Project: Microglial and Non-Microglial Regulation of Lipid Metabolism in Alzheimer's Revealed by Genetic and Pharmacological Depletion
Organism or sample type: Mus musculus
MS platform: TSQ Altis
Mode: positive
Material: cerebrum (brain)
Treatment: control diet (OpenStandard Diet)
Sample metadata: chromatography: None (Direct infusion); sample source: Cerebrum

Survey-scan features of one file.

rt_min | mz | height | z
0.07 | 558.1 | 2.1e4 | -
0.08 | 570.2 | 4.0e4 | -
0.08 | 560.7 | 3.1e4 | -
0.09 | 555.2 | 5.1e4 | -
0.09 | 494.0 | 3.0e4 | -
0.11 | 389.9 | 2.4e4 | -
0.12 | 525.9 | 3.8e4 | -
0.15 | 364.2 | 1.9e5 | -
0.16 | 520.4 | 4.3e4 | -
0.17 | 550.1 | 3.1e4 | -
0.19 | 277.1 | 2.6e5 | -
0.19 | 469.2 | 1.4e5 | -
0.19 | 470.3 | 7.2e4 | -
0.20 | 474.3 | 5.9e4 | -
0.20 | 556.5 | 4.8e4 | -
0.20 | 572.3 | 3.5e4 | -
0.21 | 514.3 | 5.9e4 | -
0.23 | 407.3 | 1.5e5 | -
0.23 | 574.5 | 7.9e4 | -
0.23 | 438.2 | 7.6e4 | -
0.23 | 554.7 | 3.8e4 | -
0.24 | 503.3 | 9.5e4 | -
0.25 | 513.9 | 2.4e4 | -
0.25 | 468.5 | 2.3e4 | -
0.27 | 580.6 | 3.6e4 | -
0.27 | 568.0 | 2.3e4 | -
0.28 | 556.1 | 3.5e4 | -
0.28 | 592.8 | 2.8e4 | -
0.29 | 528.2 | 6.0e4 | -
0.31 | 554.3 | 4.6e4 | -
0.31 | 390.0 | 3.5e4 | -
0.32 | 524.3 | 6.5e4 | -
0.32 | 534.2 | 3.8e4 | -
0.32 | 522.9 | 3.3e4 | -
0.33 | 539.6 | 1.8e4 | -
0.35 | 546.6 | 3.6e4 | -
0.36 | 516.3 | 7.1e4 | -
0.36 | 556.8 | 5.8e4 | -
0.36 | 358.4 | 3.5e4 | -
0.36 | 537.1 | 3.4e4 | -
0.38 | 430.3 | 5.0e4 | -
0.39 | 500.6 | 1.4e4 | -
0.40 | 488.3 | 8.5e4 | -
0.44 | 558.5 | 3.1e4 | -
0.47 | 564.5 | 3.9e4 | -
